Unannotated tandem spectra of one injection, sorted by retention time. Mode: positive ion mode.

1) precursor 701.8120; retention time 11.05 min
701.812,1000
447.294,52
460.302,49
117.095,49
431.281,48
679.459,47
409.267,47
563.375,47
438.288,46
665.443,46

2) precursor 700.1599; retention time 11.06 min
117.095,1000
447.294,906
679.458,859
505.333,842
433.277,840
460.301,821
621.417,816
665.444,806
438.289,797
491.319,741

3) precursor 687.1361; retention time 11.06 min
687.137,1000
679.459,89
438.289,89
447.292,87
467.309,83
505.334,79
621.417,79
409.268,76
389.252,72
563.375,66

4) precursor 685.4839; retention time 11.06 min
679.457,1000
447.292,995
621.418,855
505.334,829
563.377,788
467.309,738
409.268,727
389.252,714
682.462,681
438.289,663

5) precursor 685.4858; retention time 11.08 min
679.461,1000
447.294,985
505.336,909
621.419,873
563.377,794
389.253,700
438.290,679
467.311,660
409.270,654
496.331,556

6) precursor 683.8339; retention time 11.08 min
447.294,1000
679.461,980
438.290,872
621.418,852
505.335,827
409.269,797
467.311,785
389.252,783
563.378,762
496.332,624

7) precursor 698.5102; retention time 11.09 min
679.461,1000
447.294,985
433.279,984
696.715,931
431.282,896
438.291,865
117.095,836
665.444,825
489.321,812
402.260,811

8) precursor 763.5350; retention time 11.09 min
117.095,1000
175.137,916
505.336,735
468.300,693
447.295,644
526.342,632
497.322,620
737.502,571
233.178,569
439.279,562

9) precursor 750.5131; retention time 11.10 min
750.513,1000
117.096,64
447.293,54
446.287,51
175.136,47
737.503,47
679.459,44
505.335,41
504.331,40
417.266,38

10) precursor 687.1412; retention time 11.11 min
687.141,1000
679.463,87
447.296,86
438.291,74
467.312,73
621.421,73
505.338,72
563.379,70
409.271,69
496.334,65

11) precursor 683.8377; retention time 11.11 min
447.296,1000
679.463,997
438.291,892
467.312,876
621.420,872
563.379,851
505.339,840
409.270,783
389.254,733
496.332,688

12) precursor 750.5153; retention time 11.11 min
750.516,1000
475.309,50
117.096,50
533.353,49
621.423,46
175.138,46
389.254,46
447.295,44
446.289,44
409.270,42

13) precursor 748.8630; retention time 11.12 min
117.096,1000
447.296,874
175.138,837
737.507,755
621.421,725
504.329,702
446.292,694
563.379,693
505.335,688
475.309,687

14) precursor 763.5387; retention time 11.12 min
117.096,1000
447.295,740
175.138,735
505.337,684
679.464,682
737.507,648
497.326,636
439.283,635
468.303,597
157.127,585

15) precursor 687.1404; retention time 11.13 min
687.141,1000
447.295,84
679.463,82
438.292,80
621.421,74
505.337,71
409.271,69
467.312,67
389.254,65
496.333,63

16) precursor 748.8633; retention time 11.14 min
117.095,1000
447.296,938
175.137,912
505.336,834
679.463,731
737.504,684
504.332,668
389.253,625
563.378,619
621.421,616

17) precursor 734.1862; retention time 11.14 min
731.166,1000
117.096,891
687.140,757
175.136,716
563.380,666
686.808,653
453.297,649
621.417,625
731.499,598
447.296,592

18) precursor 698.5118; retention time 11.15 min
696.716,1000
696.964,898
447.297,789
696.467,770
431.283,743
460.305,743
409.270,666
489.325,657
505.337,628
467.313,618

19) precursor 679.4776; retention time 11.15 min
505.339,1000
447.297,983
117.096,839
563.379,799
621.421,762
389.254,752
409.270,691
438.292,628
175.138,610
467.313,517

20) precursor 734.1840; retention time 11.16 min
117.095,1000
453.294,792
175.137,791
679.461,777
709.471,753
447.295,737
687.138,734
505.335,707
419.262,685
467.309,675

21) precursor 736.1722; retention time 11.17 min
736.172,1000
424.274,75
447.296,74
453.295,72
117.096,72
496.331,68
467.311,66
679.457,64
482.314,62
409.270,62

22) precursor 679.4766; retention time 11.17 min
447.293,1000
505.336,946
117.095,787
563.376,783
621.417,737
389.252,701
438.290,644
175.137,611
467.309,534
409.268,501

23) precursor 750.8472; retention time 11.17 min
750.848,1000
504.329,73
117.096,70
446.287,66
475.309,65
505.335,61
417.267,60
447.292,60
679.459,54
467.311,54

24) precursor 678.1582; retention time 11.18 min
674.951,1000
674.700,937
447.294,756
675.200,657
438.289,637
117.095,591
389.251,578
505.337,567
467.311,542
621.417,506

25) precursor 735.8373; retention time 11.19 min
735.836,1000
482.317,53
117.095,48
453.295,47
447.294,46
679.461,46
424.274,45
505.335,43
409.268,43
621.417,42

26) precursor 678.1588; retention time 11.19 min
674.701,1000
674.951,833
447.296,663
675.202,593
438.290,569
117.096,558
505.336,554
389.253,518
175.137,515
467.311,489

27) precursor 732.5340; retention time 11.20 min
424.275,1000
117.095,998
482.316,981
453.295,979
175.137,901
447.293,893
511.335,812
679.463,807
389.252,788
621.418,756

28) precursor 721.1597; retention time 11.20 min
721.162,1000
701.481,132
701.812,119
702.150,71
438.289,69
117.094,68
447.295,61
679.459,60
431.281,58
467.309,57

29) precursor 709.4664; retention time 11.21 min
687.138,1000
686.804,703
687.473,640
706.486,549
706.151,465
706.819,324
687.806,324
707.155,164
705.813,155
688.143,112

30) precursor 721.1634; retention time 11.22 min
721.164,1000
701.815,73
117.095,66
701.484,63
447.295,62
438.291,61
431.283,59
460.305,52
409.273,51
175.138,51

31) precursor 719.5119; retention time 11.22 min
716.490,1000
716.828,713
447.295,571
716.157,570
117.096,532
701.814,456
409.270,448
679.465,439
489.322,405
701.485,404

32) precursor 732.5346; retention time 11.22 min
447.296,1000
482.318,951
438.291,910
511.338,898
117.096,876
709.472,840
409.271,835
453.296,829
175.138,817
540.360,791

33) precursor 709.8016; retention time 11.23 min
706.487,1000
687.140,895
686.807,803
706.822,712
706.152,665
687.475,634
687.809,307
707.156,302
707.486,190
707.721,112

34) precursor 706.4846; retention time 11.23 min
706.488,1000
687.140,739
686.807,704
687.475,419
687.812,208
703.226,137
438.290,129
447.295,121
467.312,113
703.483,101

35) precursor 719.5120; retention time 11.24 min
117.096,1000
447.297,949
716.494,863
679.463,815
489.324,793
460.305,791
505.335,784
467.311,771
402.262,771
389.254,748

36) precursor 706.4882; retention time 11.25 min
706.489,1000
687.141,451
686.807,431
687.474,251
687.811,115
467.312,115
409.269,106
438.292,106
679.464,98
496.335,97

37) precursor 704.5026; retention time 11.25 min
701.817,1000
701.482,844
702.151,660
702.486,323
686.806,208
687.140,178
702.819,132
438.292,97
702.978,96
467.313,95

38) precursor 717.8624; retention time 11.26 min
117.096,1000
460.304,971
409.272,935
431.282,905
438.292,890
489.325,871
505.337,802
447.293,792
402.263,785
679.463,777

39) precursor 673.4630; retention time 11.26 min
670.460,1000
117.095,999
175.137,913
670.212,827
669.956,730
563.376,702
621.419,602
670.705,595
505.337,575
671.200,511

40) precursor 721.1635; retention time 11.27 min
721.163,1000
460.305,56
431.283,53
438.292,53
447.294,50
117.096,49
679.462,47
467.311,46
621.418,43
433.280,42

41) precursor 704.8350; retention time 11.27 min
701.816,1000
701.482,712
702.150,593
686.806,344
702.485,342
687.141,314
447.295,271
679.460,243
505.338,221
438.290,214

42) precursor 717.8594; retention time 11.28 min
460.304,1000
447.295,933
431.282,921
489.325,868
117.096,838
467.313,811
409.270,804
505.336,793
679.461,766
438.291,755

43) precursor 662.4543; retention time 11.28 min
438.290,1000
467.309,957
117.096,895
496.330,837
525.349,745
554.377,712
380.250,698
409.270,693
389.251,687
505.329,677

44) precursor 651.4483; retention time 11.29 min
649.431,1000
648.934,664
651.440,526
648.440,513
649.181,505
649.686,461
461.293,379
504.831,326
446.291,317
157.128,301

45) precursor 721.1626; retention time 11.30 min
721.162,1000
438.291,54
431.281,52
489.324,51
460.304,51
447.295,49
402.263,47
117.096,45
409.269,42
496.332,41

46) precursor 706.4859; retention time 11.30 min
706.487,1000
467.311,92
447.294,89
679.461,83
438.290,82
409.269,81
621.418,78
505.336,76
563.377,71
687.138,68

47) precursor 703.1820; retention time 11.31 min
701.481,1000
447.295,891
438.290,875
467.311,820
496.331,724
679.461,720
409.269,703
505.336,700
621.419,636
563.377,596

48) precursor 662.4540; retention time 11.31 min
467.311,1000
660.194,963
117.096,910
175.137,813
525.354,794
659.447,789
554.368,782
518.345,708
447.288,659
389.254,645

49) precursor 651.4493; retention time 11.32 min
648.931,1000
649.175,992
649.437,981
648.442,815
482.311,661
117.096,618
177.117,587
533.351,583
133.088,569
490.315,540

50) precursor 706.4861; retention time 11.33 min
706.486,1000
438.290,90
467.311,88
409.270,85
679.461,85
447.294,83
621.418,72
505.336,71
496.331,68
389.253,61

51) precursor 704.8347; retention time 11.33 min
447.294,1000
679.461,954
438.291,945
621.420,898
563.378,800
505.336,796
467.310,771
409.268,764
389.254,745
496.332,696

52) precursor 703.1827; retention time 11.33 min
438.290,1000
467.310,947
447.294,881
679.462,803
409.269,789
621.418,756
496.333,751
505.336,736
563.377,677
389.252,633

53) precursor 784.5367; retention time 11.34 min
784.536,1000
117.096,58
175.135,49
526.343,47
409.269,47
497.325,45
439.280,45
438.291,43
410.261,42
447.294,41

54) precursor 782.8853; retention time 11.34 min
117.095,1000
467.310,927
175.137,874
439.283,805
468.302,738
679.461,735
157.126,682
737.501,672
497.324,660
526.339,654

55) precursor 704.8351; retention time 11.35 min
679.462,1000
447.294,881
621.420,823
438.291,811
505.336,786
467.311,751
563.377,746
409.270,689
389.254,662
496.334,646

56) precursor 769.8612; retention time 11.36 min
769.863,1000
721.159,47
117.096,45
409.272,45
475.309,45
505.338,44
737.501,41
438.291,40
446.287,40
467.312,40

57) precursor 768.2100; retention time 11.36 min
117.095,1000
175.136,962
475.310,953
505.336,870
765.191,814
563.378,808
721.163,779
446.290,777
737.505,740
438.292,739

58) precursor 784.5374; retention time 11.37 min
784.538,1000
117.096,49
497.326,49
496.330,45
409.271,44
555.365,43
621.421,43
468.306,41
175.138,40
447.292,39

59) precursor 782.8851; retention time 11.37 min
175.137,1000
117.096,883
447.297,688
467.310,644
555.365,617
409.270,608
505.337,605
497.323,600
679.460,587
439.281,576

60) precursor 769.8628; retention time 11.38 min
769.864,1000
446.289,51
117.096,49
475.310,49
417.270,45
467.314,44
438.292,43
533.353,40
621.422,40
504.327,40

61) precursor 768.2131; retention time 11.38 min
117.096,1000
175.137,945
505.337,815
475.311,779
679.461,726
447.294,725
446.290,724
405.250,695
504.333,662
563.378,649

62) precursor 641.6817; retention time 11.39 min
641.682,1000
562.369,51
525.352,46
439.284,39
621.420,38
424.277,38
533.349,38
468.298,37
133.091,37
467.315,37

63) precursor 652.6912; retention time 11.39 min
652.691,1000
467.309,54
496.335,53
497.332,52
117.097,50
438.287,46
540.363,43
373.238,41
650.434,40
460.308,36

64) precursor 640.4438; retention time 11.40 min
431.283,1000
388.247,759
637.926,753
438.291,730
638.181,691
468.304,665
637.415,660
447.294,657
505.327,642
540.361,624

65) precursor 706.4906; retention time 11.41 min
706.491,1000
679.465,72
438.293,71
467.314,71
447.297,70
409.272,65
496.335,63
505.339,61
621.423,58
389.255,55

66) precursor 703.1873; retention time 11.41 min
438.293,1000
467.315,968
679.465,953
447.297,925
409.273,891
496.334,800
505.339,800
621.423,774
389.255,734
563.381,709

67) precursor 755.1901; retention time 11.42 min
755.190,1000
706.492,77
706.156,69
482.320,57
706.824,54
679.465,53
737.511,46
467.312,45
175.137,43
453.299,43

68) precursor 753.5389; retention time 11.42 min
706.157,1000
750.516,950
706.492,808
706.827,639
750.180,541
117.097,528
482.319,517
175.138,491
467.312,474
424.278,471

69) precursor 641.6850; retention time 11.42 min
641.685,1000
467.313,49
525.356,43
496.333,41
389.246,38
482.320,38
621.422,38
175.140,36
483.313,35
117.097,35

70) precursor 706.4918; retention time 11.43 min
706.492,1000
467.313,69
679.466,67
447.297,65
438.293,65
409.272,60
496.335,58
505.339,56
621.425,55
563.382,54

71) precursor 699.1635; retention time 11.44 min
447.298,1000
505.340,853
679.467,806
563.381,767
438.294,764
409.273,758
117.096,744
389.256,729
621.423,706
467.314,664

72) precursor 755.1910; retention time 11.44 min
755.190,1000
706.491,56
453.300,56
706.159,52
117.097,51
706.827,49
424.276,47
482.319,47
438.292,44
467.314,44

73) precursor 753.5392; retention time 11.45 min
706.492,1000
706.154,611
117.096,569
750.516,565
175.139,525
482.317,487
511.339,480
438.295,473
453.300,456
706.827,454

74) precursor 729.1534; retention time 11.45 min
706.156,1000
706.492,968
706.826,725
707.162,418
725.838,200
725.501,169
726.172,162
707.495,132
726.507,75
707.828,62

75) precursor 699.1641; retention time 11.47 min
447.299,1000
505.340,916
409.272,749
679.466,727
563.382,699
467.315,675
117.096,649
621.423,647
175.138,646
389.255,645

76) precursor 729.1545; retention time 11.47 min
706.491,1000
706.157,988
706.826,766
725.838,398
707.160,375
726.172,279
725.501,267
707.500,147
726.510,146
707.827,60

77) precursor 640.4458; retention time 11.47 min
525.351,1000
447.295,927
505.330,800
117.096,691
409.276,673
438.286,638
467.308,620
431.287,618
175.137,612
133.090,603

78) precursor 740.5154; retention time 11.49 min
740.514,1000
720.831,70
721.166,66
438.292,64
721.501,62
467.312,61
489.325,60
117.097,60
447.297,56
431.282,54

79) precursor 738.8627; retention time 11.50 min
735.842,1000
736.173,921
735.508,714
117.096,564
720.832,524
736.506,483
489.327,439
505.342,405
679.464,392
175.138,385

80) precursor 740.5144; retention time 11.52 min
740.515,1000
438.291,62
117.096,58
447.296,55
409.272,51
467.313,50
547.369,50
737.505,49
679.463,49
489.327,49

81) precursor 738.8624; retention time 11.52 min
117.096,1000
460.306,984
735.841,872
447.299,859
723.493,819
736.179,809
175.138,773
409.272,748
467.312,745
431.283,743

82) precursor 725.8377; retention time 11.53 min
725.838,1000
706.492,634
706.158,526
706.826,334
707.161,148
467.315,97
447.297,93
389.256,86
438.294,85
496.335,83

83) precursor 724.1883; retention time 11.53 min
721.167,1000
720.832,659
721.500,643
721.834,346
706.492,333
706.156,277
706.829,158
722.169,146
438.292,83
722.492,81

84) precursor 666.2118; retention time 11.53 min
666.213,1000
663.695,689
663.949,513
663.444,311
226.956,246
664.203,232
467.316,205
438.291,187
664.448,181
117.096,148

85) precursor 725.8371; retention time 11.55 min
725.838,1000
706.490,252
706.157,224
706.826,148
496.335,93
467.314,85
447.297,75
707.160,74
438.292,73
409.271,71

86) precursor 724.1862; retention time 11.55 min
721.166,1000
720.830,653
721.501,620
706.491,345
706.157,344
721.836,332
467.314,201
447.296,180
679.464,168
438.293,165

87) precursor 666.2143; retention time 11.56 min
666.212,1000
663.944,356
663.443,342
663.699,336
226.956,261
664.200,204
496.334,194
467.309,190
533.351,185
446.287,170

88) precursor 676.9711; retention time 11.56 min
117.097,1000
674.705,665
467.313,550
409.271,542
674.959,465
674.447,457
676.965,397
563.368,396
525.352,379
115.081,373

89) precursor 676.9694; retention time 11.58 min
674.706,1000
675.458,880
117.096,832
676.963,812
583.391,703
447.297,672
453.296,655
674.956,567
409.274,563
438.290,561

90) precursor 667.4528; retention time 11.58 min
667.452,1000
447.295,86
446.291,82
438.290,72
496.337,64
226.956,64
569.378,62
525.353,59
409.270,57
389.250,55

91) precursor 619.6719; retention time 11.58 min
619.672,1000
617.415,91
438.292,67
496.338,56
525.368,46
505.338,46
467.313,45
617.918,40
409.270,39
583.903,39

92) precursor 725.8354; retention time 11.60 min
725.835,1000
467.312,81
438.291,78
409.271,77
496.333,70
679.463,69
447.296,69
525.355,64
505.336,63
706.487,59

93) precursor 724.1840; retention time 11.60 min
467.311,1000
438.290,948
721.162,898
447.297,889
505.337,839
409.271,837
621.421,797
496.333,795
679.463,784
720.830,684

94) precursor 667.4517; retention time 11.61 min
667.450,1000
505.333,94
496.330,93
226.955,90
447.292,86
525.356,84
438.291,82
475.310,71
533.348,70
562.378,68

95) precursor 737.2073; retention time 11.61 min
117.096,1000
438.292,961
467.312,955
489.325,933
460.303,872
431.283,837
723.490,805
518.346,797
409.269,779
496.332,749

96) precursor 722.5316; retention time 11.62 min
467.312,1000
438.291,923
447.297,871
409.271,835
496.334,809
679.462,753
563.379,676
380.248,647
505.338,641
525.354,624

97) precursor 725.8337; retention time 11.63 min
725.834,1000
467.311,86
438.290,81
409.269,72
496.333,72
447.294,71
679.461,65
525.353,60
505.335,59
380.248,56

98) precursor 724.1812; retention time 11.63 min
679.461,1000
467.309,992
447.295,986
438.289,981
409.269,945
389.252,867
621.419,851
496.332,818
505.337,811
525.353,765

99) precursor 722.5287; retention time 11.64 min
438.289,1000
467.311,950
496.333,927
409.269,880
447.294,831
679.460,763
505.336,724
563.378,671
525.353,667
621.418,662

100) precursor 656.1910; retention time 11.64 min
656.190,1000
117.096,54
496.333,49
511.335,49
381.241,47
489.320,47
554.370,45
395.253,44
468.307,44
482.317,43

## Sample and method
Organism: Mus musculus
MS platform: impact
Method: LC-MS C18 positive ESI, maXis Impact
Extract: 50% methanol
Infection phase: post
Health: Chagas disease (infected)
Treatment: Trypanosoma cruzi infection (CL+Luc)
Material: feces
Latitude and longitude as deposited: 32.84 N, 117.26 W
Time: day 21 post-infection
Repository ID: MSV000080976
